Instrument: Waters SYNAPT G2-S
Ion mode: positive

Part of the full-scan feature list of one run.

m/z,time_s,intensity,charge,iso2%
326.380,41,2.4e2,-,-
687.185,41,1.9e2,-,-
209.172,41,1.6e2,-,-
550.625,42,4.0e2,-,-
226.180,42,3.1e2,-,-
226.106,42,1.8e2,-,-
240.990,42,1.5e2,-,-
429.238,42,1.5e2,-,-
780.150,42,1.4e2,-,-
268.299,43,4.3e2,-,-
304.911,43,3.2e2,-,-
354.279,43,2.7e2,-,-
170.080,43,2.5e2,-,-
125.107,43,1.5e2,-,-
439.172,43,1.2e2,-,-
304.915,44,3.6e2,-,-
258.278,44,3.6e2,-,-
710.212,44,2.8e2,-,-
129.102,44,2.5e2,-,-
149.083,44,1.5e2,-,-
194.116,45,1.4e2,-,-
247.168,45,1.4e2,-,-
359.240,46,2.3e2,-,-
423.196,47,1.8e2,-,-
144.927,47,1.2e2,-,-
693.184,48,1.8e2,-,-
335.339,48,1.6e2,-,-
312.191,48,1.3e2,-,-
281.092,48,1.3e2,-,-
752.238,49,3.2e2,-,-
262.981,49,1.6e2,-,-
192.111,49,1.2e2,-,-
174.089,51,2.1e2,-,-
162.092,51,2.0e2,-,-
100.076,51,2.0e2,-,-
612.175,51,1.9e2,-,-
241.269,51,1.8e2,-,-
702.533,51,1.3e2,-,-
182.081,52,1.7e2,-,-
663.442,52,1.2e2,-,-
297.143,53,3.8e2,-,-
800.246,53,2.8e2,1,-
836.235,53,2.4e2,-,-
550.618,53,2.4e2,-,-
199.181,53,2.3e2,-,-
338.968,53,2.2e2,-,-
133.086,53,1.7e2,-,-
637.966,53,1.3e2,-,-
231.125,53,1.2e2,-,-
711.201,54,3.5e2,-,-
126.055,55,3.4e2,-,-
306.305,55,3.4e2,-,-
240.984,55,2.3e2,-,-
241.272,55,2.2e2,-,-
189.113,55,1.7e2,-,-
195.116,55,1.5e2,-,-
112.896,55,1.2e2,-,-
137.107,56,2.3e2,-,-
213.111,56,1.8e2,-,-
355.287,56,1.6e2,-,-
311.166,56,1.2e2,-,-
799.246,57,3.6e2,-,-
346.308,57,2.0e2,-,-
401.218,57,1.8e2,-,-
663.455,57,1.5e2,-,-
694.183,57,1.3e2,-,-
388.394,58,3.2e2,-,-
165.114,58,3.0e2,-,-
209.173,58,1.4e2,-,-
125.107,58,1.4e2,-,-
551.630,59,2.7e2,-,-
612.183,59,2.4e2,-,-
175.130,60,4.0e2,-,-
182.190,60,3.8e2,-,-
230.247,60,2.9e2,-,-
835.230,60,2.3e2,-,-
125.025,60,2.0e2,-,-
262.983,60,1.9e2,-,-
801.243,60,1.7e2,-,-
536.166,60,1.7e2,-,-
199.177,61,1.6e2,-,-
614.482,61,1.6e2,-,-
429.240,61,1.5e2,-,-
802.242,61,1.5e2,-,-
460.478,61,1.4e2,-,-
762.213,62,2.1e2,-,-
348.323,62,2.1e2,-,-
715.156,62,2.0e2,-,-
138.055,62,1.8e2,-,-
271.166,62,1.8e2,-,-
515.527,63,2.8e2,-,-
516.539,63,1.6e2,-,-
611.175,64,2.2e2,-,-
189.113,65,2.2e2,-,-
258.279,65,1.8e2,-,-
187.126,65,1.7e2,-,-
183.111,65,1.5e2,-,-
312.193,65,1.4e2,-,-
152.071,65,1.2e2,-,-
125.070,67,2.5e2,-,-
799.254,67,1.9e2,-,-
273.168,67,1.5e2,-,-
129.138,67,1.4e2,-,-
195.185,67,1.3e2,-,-
610.170,67,1.3e2,-,-
281.090,67,1.2e2,-,-
684.211,68,2.9e2,-,-
835.243,68,2.1e2,-,-
174.090,68,1.8e2,-,-
536.160,68,1.7e2,-,-
799.236,69,2.1e2,-,-
146.164,69,1.2e2,-,-
388.388,70,2.0e2,-,-
779.149,72,3.6e2,-,-
400.232,72,3.4e2,1,-
375.212,72,3.2e2,-,-
359.240,72,2.5e2,-,-
731.131,72,2.5e2,-,-
612.174,72,2.1e2,-,-
199.180,72,2.1e2,-,-
705.131,72,1.9e2,-,-
156.065,73,3.1e2,-,-
209.154,73,2.6e2,-,-
375.097,73,2.5e2,-,-
231.066,73,2.1e2,-,-
781.149,73,1.7e2,-,-
246.135,73,1.6e2,-,-
160.900,73,1.6e2,-,-
176.874,73,1.5e2,-,-
260.208,73,1.2e2,-,-
413.264,74,2.3e2,-,-
359.236,75,2.6e2,-,-
130.086,75,1.4e2,-,-
550.632,76,2.2e2,-,-
209.173,77,2.4e2,-,-
614.480,77,1.3e2,-,-
197.128,78,3.3e2,-,-
188.072,78,3.2e2,-,-
686.203,79,4.2e2,-,-
212.237,79,2.9e2,-,-
835.230,79,2.6e2,-,-
802.238,79,2.4e2,-,-
516.538,79,1.5e2,-,-
752.228,80,2.3e2,-,-
694.179,80,1.3e2,-,-
459.477,81,4.2e2,-,-
241.268,81,2.9e2,-,-
752.240,81,2.6e2,-,-
297.142,83,2.8e2,-,-
139.914,83,2.2e2,-,-
711.204,83,2.0e2,-,-
126.022,83,1.6e2,-,-
355.068,83,1.4e2,-,-
348.327,84,1.7e2,-,-
173.079,84,1.4e2,-,-
761.211,86,3.6e2,1,-
306.301,86,2.3e2,-,-
273.167,86,1.8e2,-,-
368.423,86,1.3e2,-,-
799.243,87,3.5e2,-,-
693.171,87,3.1e2,-,-
399.248,87,2.1e2,-,-
175.134,87,1.9e2,-,-
246.132,88,3.8e2,-,-
226.179,88,3.3e2,-,-
118.066,88,2.5e2,-,-
116.986,88,1.7e2,-,-
270.169,88,1.7e2,-,-
335.341,88,1.7e2,-,-
138.055,89,1.4e2,-,-
537.162,89,1.3e2,-,-
262.980,91,1.8e2,-,-
688.189,91,1.7e2,-,-
241.271,92,2.5e2,-,-
181.169,92,2.3e2,-,-
354.280,92,2.0e2,-,-
142.034,93,2.1e2,-,-
166.085,93,1.4e2,-,-
280.094,94,3.6e2,-,-
112.050,94,2.3e2,-,-
779.145,94,1.2e2,-,-
160.901,94,1.2e2,-,-
610.181,95,4.5e2,-,-
355.287,95,1.3e2,-,-
207.124,96,1.4e2,-,-
139.122,97,2.6e2,-,-
125.107,97,2.1e2,-,-
261.129,97,1.6e2,-,-
327.201,97,1.4e2,-,-
760.204,99,3.6e2,-,-
169.133,99,3.6e2,-,-
271.164,100,2.5e2,-,-
138.054,100,1.9e2,-,-
174.090,100,1.6e2,-,-
126.021,101,2.0e2,-,-
715.156,101,1.5e2,-,-
162.090,101,1.3e2,-,-
375.097,102,3.7e2,-,-
297.143,102,3.5e2,-,-
413.264,102,2.3e2,-,-
125.025,102,1.7e2,-,-
192.138,102,1.5e2,-,-
522.594,102,1.3e2,-,-
460.479,102,1.3e2,-,-
217.104,103,4.1e2,-,-
354.283,103,3.8e2,-,-
213.113,103,2.3e2,-,-
663.445,103,1.3e2,-,-
388.390,104,3.0e2,-,-
611.180,104,2.9e2,-,-
375.213,104,2.9e2,-,-
429.237,104,2.7e2,-,-
693.175,105,3.5e2,-,-
687.194,105,3.0e2,-,-
551.629,105,2.3e2,-,-
835.243,105,2.3e2,-,-
188.175,105,1.9e2,-,-
681.484,105,1.5e2,-,-
281.090,105,1.2e2,-,-
170.128,106,3.4e2,-,-
664.453,106,1.3e2,-,-
761.208,107,3.0e2,-,-
269.302,107,1.2e2,-,-
833.227,109,3.0e2,-,-
212.235,109,2.9e2,-,-
183.112,109,2.7e2,-,-
800.248,109,2.4e2,-,-
258.278,109,1.8e2,-,-
139.915,109,1.6e2,-,-
102.967,109,1.5e2,-,-
731.134,109,1.2e2,-,-
275.106,110,4.4e2,-,-
835.232,110,4.1e2,-,-
612.177,110,3.1e2,-,-
752.218,110,1.7e2,-,-
286.335,110,1.3e2,-,-
801.242,111,2.5e2,1,-
157.133,111,1.8e2,-,-
459.479,111,1.7e2,-,-
294.174,111,1.5e2,-,-
112.112,111,1.4e2,-,-
234.962,112,3.7e2,-,-
779.148,112,1.7e2,-,-
348.325,115,2.8e2,-,-
413.263,115,1.9e2,-,-
126.022,116,2.5e2,-,-
832.253,116,1.9e2,-,-
230.247,116,1.8e2,-,-
688.192,116,1.7e2,-,-
693.184,116,1.6e2,-,-
516.540,116,1.6e2,-,-
306.305,117,3.3e2,-,-
316.211,117,3.2e2,-,-
187.125,117,2.2e2,-,-
181.169,117,2.1e2,-,-
231.141,117,1.4e2,-,-
423.197,117,1.3e2,-,-
493.282,117,1.3e2,-,-
240.986,118,2.5e2,-,-
799.246,119,4.3e2,-,-
376.358,119,1.8e2,-,-
715.160,119,1.8e2,-,-
209.172,119,1.5e2,-,-
101.008,119,1.3e2,-,-
338.967,119,1.3e2,-,-
189.113,120,1.4e2,-,-
685.191,121,4.3e2,-,-
126.054,121,2.9e2,-,-
152.070,121,2.1e2,-,-
269.301,121,1.6e2,-,-
114.893,121,1.2e2,-,-
240.230,122,1.5e2,-,-
401.214,122,1.4e2,-,-
359.241,123,4.2e2,-,-
156.064,123,3.2e2,-,-
610.185,123,2.4e2,-,-
280.095,123,1.9e2,-,-
194.117,123,1.7e2,-,-
570.594,123,1.6e2,-,-
247.163,123,1.3e2,-,-
226.107,124,3.2e2,-,-
149.024,124,3.0e2,-,-
112.895,124,2.8e2,-,-
206.043,124,1.8e2,-,-
191.117,124,1.5e2,-,-
170.080,125,3.6e2,-,-
148.086,125,2.1e2,-,-
195.122,125,1.2e2,-,-
165.111,126,1.9e2,-,-
335.339,127,1.6e2,-,-
200.127,127,1.5e2,-,-
399.249,128,1.9e2,-,-
375.211,129,2.0e2,-,-
172.097,129,1.6e2,-,-
125.070,129,1.6e2,-,-
100.075,129,1.5e2,-,-
129.138,129,1.2e2,-,-
194.153,131,3.6e2,-,-
231.124,131,1.4e2,-,-
715.161,131,1.2e2,-,-
536.160,132,1.8e2,-,-
125.107,132,1.2e2,-,-
188.175,133,2.1e2,-,-
753.224,134,1.6e2,-,-
160.901,135,1.7e2,-,-
271.168,135,1.5e2,-,-
711.213,136,2.0e2,-,-
150.077,137,3.7e2,-,-
685.208,137,2.3e2,-,-
280.096,137,1.4e2,-,-
694.180,138,2.3e2,-,-
124.075,138,2.1e2,-,-
194.116,138,2.1e2,-,-
800.244,138,1.9e2,-,-
413.264,138,1.6e2,-,-
550.625,139,3.3e2,-,-
129.102,139,1.9e2,-,-
281.049,139,1.3e2,-,-
779.148,139,1.3e2,-,-
102.968,140,1.2e2,-,-
112.895,141,1.4e2,-,-
460.473,141,1.4e2,-,-
286.335,141,1.2e2,-,-
165.112,142,3.1e2,-,-
346.307,142,2.3e2,-,-
389.394,142,1.4e2,-,-
348.324,145,3.7e2,-,-
149.023,145,3.2e2,-,-
175.131,145,2.3e2,-,-
615.450,145,2.0e2,-,-
388.386,145,1.8e2,-,-
611.174,145,1.6e2,-,-
570.592,145,1.3e2,-,-
242.284,145,1.2e2,-,-
230.139,146,3.7e2,-,-
237.147,146,2.1e2,-,-
312.193,146,1.7e2,-,-
354.283,147,3.9e2,-,-
359.238,147,3.2e2,-,-
247.166,147,2.7e2,-,-
375.214,147,2.3e2,-,-
318.278,147,1.3e2,-,-
833.223,148,3.5e2,-,-
346.309,148,2.1e2,-,-
834.224,149,3.8e2,-,-
139.914,149,2.4e2,-,-
104.991,149,2.1e2,-,-
310.163,149,2.0e2,-,-
194.118,149,1.9e2,-,-
752.232,150,3.9e2,-,-
835.233,150,3.3e2,-,-
799.243,150,3.0e2,-,-
515.542,150,2.5e2,-,-
241.268,150,2.3e2,-,-
262.980,150,2.1e2,-,-
226.106,150,2.1e2,-,-
801.237,150,1.9e2,-,-
180.977,150,1.7e2,-,-
213.112,150,1.6e2,-,-
271.165,150,1.4e2,-,-
338.964,150,1.2e2,-,-
836.236,151,3.3e2,-,-
832.223,151,2.1e2,-,-
375.096,151,1.4e2,-,-
715.158,151,1.2e2,-,-
158.012,152,2.9e2,-,-
834.253,152,1.7e2,-,-
209.153,152,1.5e2,-,-
703.503,152,1.5e2,-,-
297.148,152,1.4e2,-,-
413.264,153,1.9e2,-,-
593.438,153,1.4e2,-,-
240.230,153,1.3e2,-,-
194.116,154,1.9e2,-,-
320.292,154,1.8e2,-,-
711.206,156,4.3e2,-,-
751.219,156,2.2e2,-,-
388.391,156,2.2e2,-,-
139.122,156,1.8e2,-,-
799.233,156,1.4e2,-,-
125.107,157,1.7e2,-,-
177.112,157,1.2e2,-,-
116.106,158,3.5e2,-,-
376.353,158,1.4e2,-,-
694.176,158,1.3e2,-,-
176.875,158,1.2e2,-,-
185.115,159,1.4e2,-,-
280.164,160,1.8e2,-,-
273.165,160,1.6e2,-,-
173.078,160,1.3e2,-,-
731.125,160,1.2e2,-,-
326.375,162,3.2e2,-,-
610.180,162,2.8e2,-,-
348.324,162,2.5e2,-,-
360.243,162,1.2e2,-,-
487.505,163,4.0e2,-,-
326.378,163,2.5e2,-,-
281.050,163,1.5e2,-,-
336.191,163,1.2e2,-,-
323.196,163,1.2e2,-,-
